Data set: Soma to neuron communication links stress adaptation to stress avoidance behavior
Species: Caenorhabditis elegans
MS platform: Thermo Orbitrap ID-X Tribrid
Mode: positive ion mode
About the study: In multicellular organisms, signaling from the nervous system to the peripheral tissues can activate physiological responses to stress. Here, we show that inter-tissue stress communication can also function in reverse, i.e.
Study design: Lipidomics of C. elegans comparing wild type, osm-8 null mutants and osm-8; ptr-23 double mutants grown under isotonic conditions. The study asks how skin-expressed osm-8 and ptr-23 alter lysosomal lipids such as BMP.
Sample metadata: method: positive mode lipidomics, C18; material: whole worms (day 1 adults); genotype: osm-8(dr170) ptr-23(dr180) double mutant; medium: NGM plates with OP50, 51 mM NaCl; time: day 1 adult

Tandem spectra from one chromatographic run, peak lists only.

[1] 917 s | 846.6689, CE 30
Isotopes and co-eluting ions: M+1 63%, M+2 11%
strong (>30%): 184.073
medium (5-30%): 788.614

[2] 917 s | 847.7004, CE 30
strong (>30%): 184.073
medium (5-30%): 185.076 789.624

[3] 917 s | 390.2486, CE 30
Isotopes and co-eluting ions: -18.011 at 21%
strong (>30%): 149.023
medium (5-30%): 71.085 63.003 121.396 53.679 141.285 310.595 68.468

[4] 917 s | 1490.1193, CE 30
strong (>30%): 617.551 591.536 618.553 592.539
medium (5-30%): 184.073 619.557
weak (<5%): 265.249 1335.487 279.270

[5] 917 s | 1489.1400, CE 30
strong (>30%): 617.550 591.533 589.556 618.555
medium (5-30%): 590.558 184.073 363.191 959.043 265.255
weak (<5%): 248.918

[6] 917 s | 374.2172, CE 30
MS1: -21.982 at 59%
strong (>30%): 311.163 68.028 67.926 317.271 74.097

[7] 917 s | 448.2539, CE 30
strong (>30%): 60.964 67.057 262.366 61.932 120.621

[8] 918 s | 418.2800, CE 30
strong (>30%): 159.785 162.989 295.792 238.630

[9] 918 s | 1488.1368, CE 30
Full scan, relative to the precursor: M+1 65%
strong (>30%): 617.550 589.558
medium (5-30%): 618.559 265.255 432.445 1423.959 678.613 855.340 626.592 177.940 1227.671

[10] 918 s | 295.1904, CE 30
strong (>30%): 191.074 205.982 102.891 278.689 123.080

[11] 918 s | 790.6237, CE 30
strong (>30%): 184.073
medium (5-30%): 185.077
weak (<5%): 86.096

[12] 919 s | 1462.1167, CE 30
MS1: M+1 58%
strong (>30%): 589.558 591.537 617.552 563.541
medium (5-30%): 592.542 837.498 638.553 305.766 210.970 250.837

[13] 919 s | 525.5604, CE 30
strong (>30%): 89.060 133.086 75.778 409.648 126.175 77.930 115.662 82.769 119.770 58.247
medium (5-30%): 125.554

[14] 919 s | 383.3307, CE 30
strong (>30%): 383.329
medium (5-30%): 52.363 250.632 319.460 61.658 68.347

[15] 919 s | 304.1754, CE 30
strong (>30%): 167.517 201.257 138.369 187.449

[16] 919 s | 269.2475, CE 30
strong (>30%): 106.922 104.646 66.947 50.582 60.849 224.058 122.624 60.492 73.134

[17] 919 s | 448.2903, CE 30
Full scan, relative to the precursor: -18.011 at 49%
strong (>30%): 88.112 92.056 73.891 122.018

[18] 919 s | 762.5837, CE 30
strong (>30%): 184.073
weak (<5%): 86.096

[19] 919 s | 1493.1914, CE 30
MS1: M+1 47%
strong (>30%): 184.073
medium (5-30%): 592.539 762.592 917.811 618.555 496.194

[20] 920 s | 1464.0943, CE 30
strong (>30%): 591.534
medium (5-30%): 592.540
weak (<5%): 936.925 1151.088 617.544 232.978 1415.182 990.935

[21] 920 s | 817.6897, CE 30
strong (>30%): 184.073
medium (5-30%): 185.077 186.077
weak (<5%): 574.548 250.255 768.511 202.032

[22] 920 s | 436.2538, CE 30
strong (>30%): 149.022
medium (5-30%): 200.761 216.788 229.742 279.098 167.033

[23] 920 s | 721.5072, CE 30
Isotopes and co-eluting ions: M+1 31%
strong (>30%): 580.539 298.995 616.087 237.156

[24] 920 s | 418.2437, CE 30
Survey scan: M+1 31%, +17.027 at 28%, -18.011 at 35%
strong (>30%): 121.241 86.150 337.916 238.061 103.226

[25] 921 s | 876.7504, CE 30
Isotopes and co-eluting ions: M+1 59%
strong (>30%): 184.074 240.477 165.274 192.634

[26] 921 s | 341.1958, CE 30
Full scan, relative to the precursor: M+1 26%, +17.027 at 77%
strong (>30%): 235.833 132.810 91.343 81.498 68.878 224.906 159.308 80.906

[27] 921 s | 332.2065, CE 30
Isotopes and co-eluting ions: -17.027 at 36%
strong (>30%): 164.883 69.880 78.878 112.850

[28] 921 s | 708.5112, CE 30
strong (>30%): 551.328 495.266 607.387 663.455
medium (5-30%): 598.839 157.201 117.979 225.000

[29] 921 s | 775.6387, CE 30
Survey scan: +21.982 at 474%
strong (>30%): 184.073
medium (5-30%): 251.257 185.077 621.339

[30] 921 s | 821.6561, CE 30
strong (>30%): 184.073
medium (5-30%): 251.687 382.896 494.636

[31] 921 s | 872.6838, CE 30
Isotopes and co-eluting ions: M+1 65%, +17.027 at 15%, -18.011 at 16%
strong (>30%): 184.073
medium (5-30%): 689.550 814.624 813.551 146.982 423.651

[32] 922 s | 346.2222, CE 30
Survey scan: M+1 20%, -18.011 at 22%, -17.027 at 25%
strong (>30%): 247.223 86.629 112.862 66.504 202.018

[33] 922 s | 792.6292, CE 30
strong (>30%): 184.073 185.076
medium (5-30%): 186.078
weak (<5%): 86.096 124.999 187.081

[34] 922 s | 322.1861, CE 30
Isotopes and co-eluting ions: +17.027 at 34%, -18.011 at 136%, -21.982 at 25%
strong (>30%): 110.328 91.130 113.061

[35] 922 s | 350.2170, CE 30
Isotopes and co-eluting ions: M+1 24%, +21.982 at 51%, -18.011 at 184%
strong (>30%): 199.720 80.522 99.923 68.261 146.977 53.755 61.938 63.501

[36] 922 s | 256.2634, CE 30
strong (>30%): 256.264
medium (5-30%): 78.493 140.610 84.442 96.580 62.975 52.082

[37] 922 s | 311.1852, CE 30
strong (>30%): 262.852 92.183 80.794 79.434 67.930 121.370

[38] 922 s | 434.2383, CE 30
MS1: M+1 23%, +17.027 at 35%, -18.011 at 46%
strong (>30%): 88.112 81.145 282.491 53.410 77.150

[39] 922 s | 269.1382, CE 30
strong (>30%): 191.860 109.101 64.953 84.083

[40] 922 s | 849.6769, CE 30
strong (>30%): 184.073

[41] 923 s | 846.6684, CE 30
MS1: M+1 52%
strong (>30%): 184.073
medium (5-30%): 788.613

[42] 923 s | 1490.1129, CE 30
strong (>30%): 617.552 591.534 184.073
medium (5-30%): 618.556 372.121 315.026 259.191

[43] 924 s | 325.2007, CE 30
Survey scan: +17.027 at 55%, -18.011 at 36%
strong (>30%): 79.518 121.102 204.677 86.444 118.024 221.952 84.766

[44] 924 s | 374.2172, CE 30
strong (>30%): 88.112 299.708 226.800 83.111

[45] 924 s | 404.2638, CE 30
strong (>30%): 88.112 59.060 69.071 58.924 309.000 53.912 254.209 330.292

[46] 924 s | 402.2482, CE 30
strong (>30%): 88.112 102.128 331.274 245.978 202.173

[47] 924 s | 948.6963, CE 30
strong (>30%): 250.253
medium (5-30%): 238.254 588.574 118.129 286.065

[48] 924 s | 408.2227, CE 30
strong (>30%): 377.260 111.081 195.080 56.989 99.886 97.065

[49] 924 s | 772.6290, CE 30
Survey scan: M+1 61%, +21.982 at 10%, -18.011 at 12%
strong (>30%): 184.073
medium (5-30%): 250.253
weak (<5%): 185.077 574.555 238.253 86.096 631.557

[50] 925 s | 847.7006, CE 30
strong (>30%): 184.073
medium (5-30%): 185.077 789.635
weak (<5%): 570.207

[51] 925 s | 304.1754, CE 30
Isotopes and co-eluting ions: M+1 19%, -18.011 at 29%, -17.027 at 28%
strong (>30%): 80.795 169.088 158.464
